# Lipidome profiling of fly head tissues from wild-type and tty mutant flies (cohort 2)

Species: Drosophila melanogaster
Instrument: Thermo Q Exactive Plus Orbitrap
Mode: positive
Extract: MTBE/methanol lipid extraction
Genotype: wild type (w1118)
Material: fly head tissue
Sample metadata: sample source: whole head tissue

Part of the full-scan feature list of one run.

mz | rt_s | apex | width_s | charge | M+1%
388.378 | 730 | 3.6e5 | 12 | - | -
822.501 | 730 | 2.0e5 | 10 | 1 | 52
341.351 | 730 | 1.8e5 | 8 | - | -
427.281 | 730 | 1.4e5 | 5 | - | -
745.500 | 730 | 1.4e5 | 12 | - | -
903.495 | 731 | 8.1e5 | 12 | 1 | 52
600.506 | 731 | 7.8e5 | 15 | - | -
321.315 | 731 | 5.5e5 | 11 | - | -
591.198 | 731 | 2.6e5 | 10 | - | -
787.058 | 731 | 1.9e5 | 8 | - | -
967.671 | 731 | 1.3e5 | 8 | - | -
436.309 | 731 | 1.3e5 | 8 | - | -
789.464 | 731 | 1.2e5 | 15 | - | -
809.518 | 731 | 1.9e5 | 13 | - | -
826.543 | 732 | 3.9e5 | 12 | 1 | 47
767.482 | 732 | 3.9e5 | 14 | - | -
493.248 | 732 | 2.6e5 | 12 | - | -
397.389 | 732 | 2.2e5 | 11 | - | -
396.394 | 732 | 2.2e5 | 12 | 1 | 26
345.216 | 732 | 2.0e5 | 10 | - | -
817.546 | 732 | 1.8e5 | 9 | 1 | 63
806.439 | 732 | 1.6e5 | 14 | - | -
487.384 | 732 | 1.4e5 | 7 | - | -
853.480 | 732 | 1.2e5 | 10 | - | -
831.498 | 732 | 3.7e5 | 12 | 1 | 43
808.569 | 732 | 2.4e5 | 10 | - | -
465.206 | 732 | 1.6e5 | 12 | - | -
493.349 | 732 | 1.6e5 | 9 | - | -
429.336 | 732 | 1.6e5 | 8 | 1 | 34
666.576 | 733 | 3.7e5 | 8 | - | -
430.888 | 733 | 1.6e5 | 59 | - | -
787.925 | 733 | 1.5e5 | 12 | 1 | 47
332.149 | 734 | 2.2e5 | 23 | 1 | 19
451.318 | 734 | 2.0e5 | 7 | - | -
449.308 | 734 | 1.9e5 | 11 | 1 | 33
601.509 | 734 | 1.9e5 | 12 | - | -
778.631 | 734 | 1.8e5 | 11 | 1 | 70
383.246 | 734 | 1.7e5 | 10 | - | -
432.885 | 734 | 1.3e5 | 76 | - | -
946.159 | 734 | 1.2e5 | 17 | - | -
805.936 | 734 | 2.1e5 | 12 | 1 | 50
839.464 | 734 | 1.3e5 | 9 | 2 | 68
865.985 | 734 | 1.2e5 | 4 | 1 | 54
676.490 | 735 | 8.8e5 | 13 | 1 | 42
667.580 | 735 | 1.5e5 | 8 | - | -
411.245 | 735 | 9.6e5 | 11 | 1 | 27
698.472 | 735 | 4.8e5 | 12 | 1 | 44
488.394 | 735 | 3.2e5 | 12 | 1 | 29
771.516 | 735 | 2.2e5 | 10 | - | -
656.425 | 735 | 2.0e5 | 13 | 1 | 48
786.555 | 735 | 1.8e5 | 13 | 1 | 45
635.495 | 735 | 1.6e5 | 10 | - | -
338.108 | 735 | 1.6e5 | 17 | - | -
765.045 | 735 | 1.4e5 | 11 | - | -
521.380 | 735 | 1.4e5 | 10 | - | -
405.185 | 735 | 1.3e5 | 13 | - | -
547.396 | 735 | 1.1e5 | 14 | - | -
788.542 | 736 | 1.0e6 | 12 | 1 | 49
405.228 | 736 | 1.8e5 | 11 | - | -
788.427 | 736 | 1.5e5 | 8 | - | -
866.486 | 736 | 1.2e5 | 7 | 2 | 57
472.399 | 737 | 2.6e5 | 12 | 1 | 35
756.478 | 737 | 2.0e5 | 16 | - | -
793.498 | 737 | 5.6e5 | 12 | 1 | 51
461.366 | 737 | 4.4e5 | 12 | - | -
851.460 | 737 | 1.9e5 | 12 | - | -
508.472 | 737 | 1.9e5 | 12 | 1 | 35
828.977 | 737 | 1.8e5 | 10 | - | -
530.441 | 737 | 1.8e5 | 16 | 1 | 37
945.658 | 737 | 1.3e5 | 8 | - | -
635.447 | 738 | 2.4e5 | 13 | - | -
344.263 | 738 | 1.9e5 | 8 | - | -
742.531 | 738 | 1.2e5 | 12 | 2 | 77
721.500 | 738 | 1.2e5 | 11 | 1 | 69
421.328 | 739 | 1.1e6 | 12 | 1 | 28
808.499 | 739 | 7.2e5 | 14 | 1 | 17
477.354 | 739 | 6.9e5 | 13 | 1 | 31
549.487 | 739 | 6.1e5 | 15 | 1 | 34
787.520 | 739 | 3.3e5 | 14 | - | -
743.482 | 739 | 3.2e5 | 11 | 1 | 44
850.457 | 739 | 2.8e5 | 14 | - | -
735.499 | 739 | 2.0e5 | 14 | - | -
443.304 | 739 | 1.9e5 | 19 | - | -
651.506 | 739 | 1.5e5 | 9 | 1 | 36
417.376 | 739 | 1.3e5 | 16 | - | -
523.300 | 739 | 1.3e5 | 14 | - | -
321.278 | 739 | 6.6e5 | 10 | - | -
744.432 | 739 | 3.3e5 | 9 | 2 | 98
534.449 | 739 | 1.9e5 | 9 | - | -
755.423 | 739 | 1.4e5 | 11 | 2 | 88
399.346 | 740 | 1.1e6 | 15 | 1 | 25
338.305 | 740 | 7.4e5 | 9 | 1 | 24
738.527 | 740 | 5.0e5 | 11 | 1 | 39
830.480 | 740 | 1.9e5 | 13 | - | -
815.480 | 740 | 1.7e5 | 11 | - | -
416.373 | 740 | 6.3e5 | 14 | - | -
734.496 | 740 | 4.3e5 | 16 | - | -
514.473 | 740 | 2.5e5 | 13 | - | -
369.336 | 740 | 1.5e5 | 13 | - | -
379.318 | 740 | 1.5e5 | 12 | - | -
343.260 | 741 | 7.9e5 | 10 | - | -
409.328 | 741 | 5.5e5 | 12 | 1 | 28
404.373 | 741 | 2.2e5 | 10 | 1 | 28
322.282 | 741 | 1.6e5 | 9 | - | -
634.443 | 741 | 6.2e5 | 13 | - | -
836.535 | 741 | 5.0e5 | 10 | 1 | 26
704.396 | 741 | 3.5e5 | 10 | 2 | 68
880.499 | 741 | 2.5e5 | 11 | - | -
444.404 | 741 | 1.9e5 | 17 | - | -
355.258 | 741 | 1.7e5 | 11 | 1 | 25
715.387 | 741 | 1.7e5 | 12 | - | -
442.300 | 742 | 8.6e5 | 21 | - | -
835.532 | 743 | 9.9e5 | 12 | - | -
854.565 | 743 | 3.1e5 | 11 | 1 | 25
436.326 | 743 | 1.4e5 | 10 | - | -
719.585 | 743 | 1.3e5 | 12 | - | -
464.373 | 743 | 7.0e5 | 18 | - | -
797.938 | 743 | 4.7e5 | 13 | 2 | 85
649.491 | 743 | 3.5e5 | 13 | 1 | 44
524.407 | 743 | 3.3e5 | 13 | - | -
395.330 | 743 | 2.6e5 | 11 | - | -
402.227 | 743 | 1.2e5 | 39 | - | -
879.496 | 744 | 4.4e5 | 11 | - | -
328.320 | 744 | 1.9e5 | 11 | - | -
671.473 | 744 | 1.2e5 | 12 | - | -
510.487 | 744 | 7.7e5 | 13 | 1 | 36
724.488 | 744 | 6.2e5 | 15 | 1 | 43
486.451 | 744 | 4.5e5 | 12 | 1 | 34
435.323 | 744 | 3.4e5 | 12 | - | -
718.582 | 744 | 3.0e5 | 12 | - | -
538.482 | 744 | 2.0e5 | 15 | 1 | 42
798.941 | 744 | 2.0e5 | 13 | - | -
554.514 | 744 | 1.9e5 | 13 | 1 | 46
527.334 | 744 | 1.6e5 | 10 | 1 | 32
381.333 | 744 | 1.5e5 | 12 | - | -
520.435 | 745 | 1.0e6 | 20 | 1 | 34
366.263 | 745 | 2.1e5 | 87 | - | -
556.529 | 745 | 2.0e5 | 14 | - | -
808.929 | 745 | 1.9e5 | 12 | 2 | 91
508.427 | 745 | 1.8e5 | 17 | - | -
465.376 | 745 | 1.7e5 | 18 | - | -
772.511 | 745 | 1.4e5 | 19 | - | -
675.444 | 745 | 1.4e5 | 10 | 1 | 33
577.509 | 745 | 1.3e5 | 16 | - | -
715.889 | 745 | 1.3e5 | 12 | - | -
431.262 | 745 | 1.3e5 | 35 | - | -
633.486 | 746 | 2.6e5 | 10 | - | -
653.883 | 746 | 1.8e5 | 9 | - | -
457.271 | 746 | 1.7e5 | 19 | - | -
502.410 | 746 | 1.5e5 | 12 | - | -
642.892 | 747 | 6.3e5 | 10 | 2 | 64
791.480 | 747 | 2.3e5 | 12 | 1 | 54
421.321 | 747 | 1.6e5 | 23 | - | -
879.618 | 747 | 1.2e5 | 11 | - | -
507.423 | 748 | 9.6e5 | 18 | - | -
905.511 | 748 | 7.4e5 | 13 | 1 | 49
748.521 | 748 | 1.6e5 | 9 | 1 | 33
654.385 | 748 | 1.6e5 | 8 | - | -
664.874 | 749 | 1.2e5 | 9 | 2 | 69
747.516 | 749 | 3.6e5 | 11 | - | -
769.498 | 750 | 9.3e5 | 12 | 1 | 48
862.551 | 750 | 7.7e5 | 13 | - | -
736.936 | 750 | 3.3e5 | 11 | 1 | 26
899.504 | 750 | 1.8e5 | 21 | 1 | 49
671.528 | 750 | 1.5e5 | 11 | - | -
692.506 | 750 | 1.5e5 | 11 | 1 | 51
697.402 | 750 | 1.4e5 | 14 | - | -
682.441 | 751 | 1.8e5 | 13 | 1 | 38
707.892 | 751 | 1.5e5 | 12 | - | -
726.491 | 751 | 1.5e5 | 11 | - | -
660.459 | 752 | 5.4e5 | 14 | 1 | 40
736.434 | 752 | 3.9e5 | 10 | 1 | 37
670.524 | 752 | 3.1e5 | 12 | - | -
863.554 | 752 | 2.1e5 | 13 | - | -
696.399 | 752 | 4.1e5 | 14 | 2 | 83
690.506 | 752 | 2.6e5 | 16 | 1 | 41
759.587 | 752 | 2.4e5 | 11 | 1 | 42
661.527 | 752 | 2.2e5 | 19 | - | -
640.587 | 752 | 2.1e5 | 12 | - | -
707.390 | 753 | 2.1e5 | 11 | 1 | 31
626.215 | 753 | 2.0e5 | 12 | - | -
498.415 | 754 | 3.6e5 | 14 | 1 | 31
700.572 | 754 | 1.7e5 | 10 | - | -
637.271 | 755 | 1.1e5 | 11 | - | -
790.558 | 755 | 9.8e5 | 12 | 1 | 43
503.370 | 755 | 7.3e5 | 13 | 1 | 36
435.344 | 755 | 4.8e5 | 16 | 1 | 24
570.547 | 755 | 1.7e5 | 11 | 1 | 52
800.519 | 755 | 1.7e5 | 14 | 1 | 51
678.506 | 756 | 8.6e5 | 12 | 1 | 38
750.503 | 756 | 6.3e5 | 13 | - | -
795.514 | 756 | 5.4e5 | 12 | 1 | 51
413.362 | 756 | 4.8e5 | 14 | 1 | 26
500.467 | 756 | 3.2e5 | 13 | 1 | 32
789.535 | 756 | 3.0e5 | 15 | - | -
779.541 | 756 | 2.7e5 | 11 | - | -
463.345 | 756 | 2.3e5 | 44 | - | -
773.532 | 756 | 2.1e5 | 11 | - | -
817.497 | 756 | 1.3e5 | 13 | - | -
648.459 | 756 | 1.3e5 | 13 | - | -
868.502 | 756 | 1.2e5 | 8 | - | -
866.574 | 756 | 1.2e5 | 15 | 1 | 52
491.370 | 756 | 5.7e5 | 11 | 1 | 31
431.178 | 757 | 3.9e5 | 12 | 1 | 32
751.507 | 757 | 2.7e5 | 12 | 1 | 21
852.473 | 757 | 2.1e5 | 15 | 1 | 45
645.886 | 757 | 1.7e5 | 11 | - | -
678.463 | 757 | 1.4e5 | 13 | - | -
692.548 | 757 | 1.2e5 | 9 | - | -
634.895 | 758 | 5.6e5 | 11 | 2 | 68
778.538 | 758 | 5.2e5 | 11 | - | -
831.494 | 758 | 4.9e5 | 19 | 1 | 25
486.415 | 758 | 3.1e5 | 11 | - | -
481.377 | 758 | 2.8e5 | 11 | - | -
623.312 | 758 | 1.9e5 | 12 | 1 | 33
830.992 | 758 | 1.2e5 | 12 | - | -
433.330 | 759 | 2.7e5 | 18 | - | -
430.389 | 759 | 2.6e5 | 16 | - | -
451.378 | 760 | 1.4e5 | 13 | - | -
495.344 | 760 | 7.4e5 | 11 | 1 | 31
810.515 | 760 | 5.5e5 | 15 | 1 | 20
677.460 | 760 | 3.7e5 | 12 | - | -
502.446 | 760 | 2.8e5 | 12 | - | -
457.388 | 760 | 2.6e5 | 10 | - | -
319.260 | 760 | 2.0e5 | 8 | - | -
419.270 | 760 | 1.4e5 | 10 | - | -
628.267 | 760 | 1.3e5 | 10 | - | -
314.305 | 760 | 1.2e5 | 8 | - | -
830.491 | 761 | 1.1e6 | 17 | - | -
672.540 | 761 | 5.9e5 | 11 | 1 | 50
716.522 | 761 | 5.2e5 | 18 | 1 | 45
854.574 | 761 | 4.9e5 | 11 | 1 | 51
774.526 | 761 | 3.5e5 | 14 | - | -
837.548 | 761 | 2.8e5 | 12 | 1 | 56
544.493 | 761 | 2.0e5 | 12 | 1 | 33
663.506 | 761 | 1.9e5 | 16 | - | -
455.313 | 761 | 1.6e5 | 18 | 1 | 27
551.503 | 761 | 1.2e5 | 16 | - | -
738.496 | 761 | 5.4e5 | 10 | 1 | 16
518.480 | 761 | 1.3e5 | 15 | - | -
636.505 | 761 | 1.3e5 | 11 | - | -
694.522 | 762 | 9.8e5 | 11 | 1 | 46
398.341 | 762 | 6.2e5 | 11 | - | -
713.536 | 762 | 2.9e5 | 9 | - | -
403.297 | 762 | 2.8e5 | 11 | - | -
691.554 | 762 | 2.1e5 | 11 | - | -
359.291 | 762 | 1.6e5 | 9 | - | -
636.459 | 762 | 4.3e5 | 13 | 1 | 44
859.530 | 763 | 4.4e5 | 12 | 1 | 47
645.496 | 763 | 4.3e5 | 11 | - | -
775.530 | 763 | 1.6e5 | 15 | - | -
801.940 | 763 | 1.4e5 | 10 | - | -
646.388 | 763 | 1.2e5 | 12 | - | -
373.367 | 763 | 9.6e5 | 11 | 1 | 24
690.551 | 763 | 5.1e5 | 13 | - | -
708.457 | 763 | 4.2e5 | 11 | 1 | 45
411.323 | 763 | 1.8e5 | 11 | - | -
658.441 | 763 | 1.5e5 | 10 | 1 | 43
712.533 | 764 | 6.5e5 | 11 | - | -
780.454 | 764 | 2.5e5 | 8 | 1 | 49
323.294 | 765 | 1.1e6 | 11 | - | -
390.394 | 765 | 1.0e6 | 11 | 1 | 25
362.339 | 765 | 1.0e6 | 10 | 1 | 25
393.314 | 765 | 3.4e5 | 13 | 1 | 26
415.296 | 765 | 1.6e5 | 9 | - | -
516.425 | 765 | 1.2e5 | 12 | - | -
675.506 | 765 | 4.9e5 | 11 | 1 | 40
767.562 | 765 | 2.8e5 | 10 | 1 | 30
674.474 | 765 | 2.1e5 | 15 | - | -
803.558 | 765 | 1.9e5 | 10 | - | -
714.506 | 765 | 1.8e5 | 16 | 1 | 55
707.530 | 765 | 1.6e5 | 13 | - | -
667.477 | 765 | 1.6e5 | 13 | - | -
305.283 | 765 | 1.5e5 | 10 | - | -
822.481 | 766 | 5.3e5 | 8 | 1 | 56
697.489 | 766 | 1.5e5 | 9 | 1 | 50
802.555 | 767 | 7.3e5 | 12 | - | -
577.518 | 767 | 6.7e5 | 15 | 1 | 45
449.330 | 767 | 6.5e5 | 77 | - | -
806.507 | 767 | 6.3e5 | 8 | 1 | 68
766.558 | 767 | 5.8e5 | 11 | - | -
771.514 | 767 | 3.7e5 | 11 | 1 | 46
646.499 | 767 | 1.6e5 | 14 | - | -
793.496 | 767 | 1.3e5 | 8 | - | -
365.338 | 767 | 1.3e5 | 8 | - | -
776.519 | 767 | 1.1e6 | 15 | 1 | 48
524.503 | 767 | 1.4e5 | 14 | - | -
379.354 | 768 | 6.1e5 | 10 | - | -
324.297 | 768 | 2.8e5 | 11 | - | -
915.648 | 768 | 1.3e5 | 10 | - | -
742.479 | 768 | 1.2e5 | 20 | - | -
724.533 | 768 | 9.8e5 | 10 | - | -
636.515 | 768 | 6.0e5 | 11 | - | -
657.494 | 768 | 4.6e5 | 11 | - | -
634.200 | 768 | 4.4e5 | 9 | 1 | 33
756.543 | 768 | 4.3e5 | 13 | - | -
641.302 | 768 | 3.4e5 | 10 | 1 | 29
703.554 | 768 | 3.4e5 | 12 | - | -
529.386 | 768 | 2.3e5 | 15 | - | -
684.540 | 768 | 1.8e5 | 10 | 1 | 47
389.358 | 768 | 1.7e5 | 10 | - | -
749.532 | 768 | 1.5e5 | 11 | 1 | 59
675.478 | 768 | 1.2e5 | 9 | - | -
388.211 | 769 | 1.3e5 | 19 | - | -
758.948 | 769 | 1.2e5 | 10 | - | -
819.951 | 769 | 1.1e5 | 8 | 2 | 66
734.472 | 770 | 1.1e6 | 10 | - | -
702.551 | 770 | 7.2e5 | 10 | - | -
388.354 | 770 | 5.8e5 | 11 | - | -
725.536 | 770 | 3.9e5 | 10 | - | -
469.365 | 770 | 3.5e5 | 11 | 1 | 30
864.566 | 770 | 2.8e5 | 11 | - | -
743.540 | 770 | 2.8e5 | 15 | - | -
658.497 | 770 | 2.0e5 | 10 | - | -
728.509 | 770 | 1.7e5 | 12 | - | -
829.582 | 770 | 1.7e5 | 12 | 1 | 60
879.622 | 770 | 1.4e5 | 10 | - | -
603.534 | 770 | 1.0e6 | 13 | - | -
885.545 | 770 | 9.2e5 | 9 | 1 | 45
429.372 | 770 | 4.1e5 | 11 | - | -
367.376 | 770 | 2.6e5 | 10 | - | -
570.508 | 770 | 2.5e5 | 10 | - | -
882.596 | 770 | 2.2e5 | 10 | - | -
900.601 | 770 | 2.0e5 | 8 | 1 | 44
394.323 | 770 | 1.9e5 | 8 | - | -
734.576 | 770 | 1.8e5 | 11 | 1 | 41
665.483 | 770 | 1.6e5 | 13 | - | -
380.357 | 770 | 1.4e5 | 11 | - | -
842.577 | 770 | 1.3e5 | 10 | - | -
706.439 | 771 | 3.0e5 | 9 | 1 | 34
793.014 | 771 | 2.3e5 | 6 | - | -
907.527 | 771 | 1.8e5 | 8 | 1 | 52
756.453 | 771 | 1.8e5 | 9 | - | -
637.518 | 771 | 1.4e5 | 11 | - | -
664.481 | 772 | 9.0e5 | 12 | - | -
881.593 | 772 | 6.1e5 | 11 | - | -
735.475 | 772 | 5.3e5 | 10 | - | -
517.386 | 772 | 5.0e5 | 13 | 1 | 42
406.279 | 772 | 3.8e5 | 59 | - | -
512.430 | 772 | 3.8e5 | 11 | - | -
674.556 | 772 | 3.8e5 | 11 | - | -
364.232 | 772 | 2.5e5 | 88 | - | -
878.619 | 772 | 2.2e5 | 8 | - | -
764.534 | 772 | 2.0e5 | 11 | - | -
524.430 | 772 | 1.5e5 | 12 | - | -
384.745 | 772 | 1.4e5 | 10 | - | -
823.447 | 772 | 1.3e5 | 13 | - | -
366.372 | 772 | 8.7e5 | 11 | - | -
764.518 | 772 | 2.6e5 | 13 | - | -
514.482 | 772 | 2.5e5 | 10 | - | -
428.381 | 772 | 1.5e5 | 11 | - | -
854.488 | 772 | 1.4e5 | 10 | 1 | 66
740.012 | 772 | 1.4e5 | 7 | - | -
803.503 | 772 | 1.4e5 | 7 | 2 | 70
700.402 | 772 | 1.3e5 | 4 | 2 | 75
736.532 | 773 | 9.8e5 | 8 | 1 | 40
521.360 | 773 | 9.0e5 | 11 | 1 | 29
863.563 | 773 | 5.3e5 | 11 | - | -
679.538 | 773 | 4.4e5 | 7 | - | -
753.021 | 773 | 4.3e5 | 9 | 1 | 17
692.522 | 773 | 4.1e5 | 15 | 1 | 50
604.537 | 773 | 4.0e5 | 11 | - | -
834.523 | 773 | 3.8e5 | 11 | 1 | 51
783.562 | 773 | 3.8e5 | 12 | - | -
769.496 | 773 | 3.2e5 | 11 | - | -
792.512 | 773 | 2.7e5 | 5 | 1 | 43
837.496 | 773 | 2.3e5 | 8 | - | -
686.462 | 773 | 1.9e5 | 7 | - | -
758.447 | 773 | 1.4e5 | 10 | 1 | 61
477.393 | 773 | 1.4e5 | 12 | - | -
638.608 | 773 | 1.2e5 | 15 | - | -
701.520 | 773 | 1.2e5 | 7 | - | -
750.276 | 773 | 1.2e5 | 23 | - | -
832.506 | 773 | 8.3e5 | 10 | 1 | 47
804.540 | 773 | 6.5e5 | 11 | - | -
742.537 | 773 | 6.4e5 | 13 | - | -
811.953 | 773 | 4.6e5 | 9 | 1 | 29
449.359 | 773 | 4.4e5 | 11 | 1 | 27
483.404 | 773 | 3.5e5 | 11 | 1 | 51
987.782 | 773 | 2.6e5 | 8 | 1 | 78
668.618 | 773 | 2.2e5 | 11 | - | -
675.559 | 773 | 1.7e5 | 9 | - | -
822.944 | 773 | 1.5e5 | 6 | - | -
486.355 | 773 | 1.3e5 | 52 | - | -
916.149 | 773 | 1.3e5 | 13 | - | -
894.136 | 773 | 1.2e5 | 10 | 2 | 71
513.434 | 773 | 1.2e5 | 16 | - | -
556.529 | 773 | 1.2e5 | 16 | - | -
528.462 | 774 | 7.0e5 | 9 | 1 | 36
669.494 | 774 | 3.4e5 | 10 | 1 | 44
493.386 | 774 | 1.0e6 | 9 | - | -
587.389 | 774 | 1.4e5 | 6 | - | -
742.988 | 774 | 1.2e5 | 7 | - | -
649.518 | 774 | 1.1e5 | 10 | - | -
812.455 | 775 | 2.7e5 | 13 | - | -
778.028 | 775 | 2.1e5 | 9 | - | -
742.029 | 775 | 2.0e5 | 9 | - | -
797.529 | 775 | 1.6e5 | 10 | - | -
528.498 | 775 | 1.5e5 | 7 | - | -
813.532 | 775 | 1.3e5 | 15 | - | -
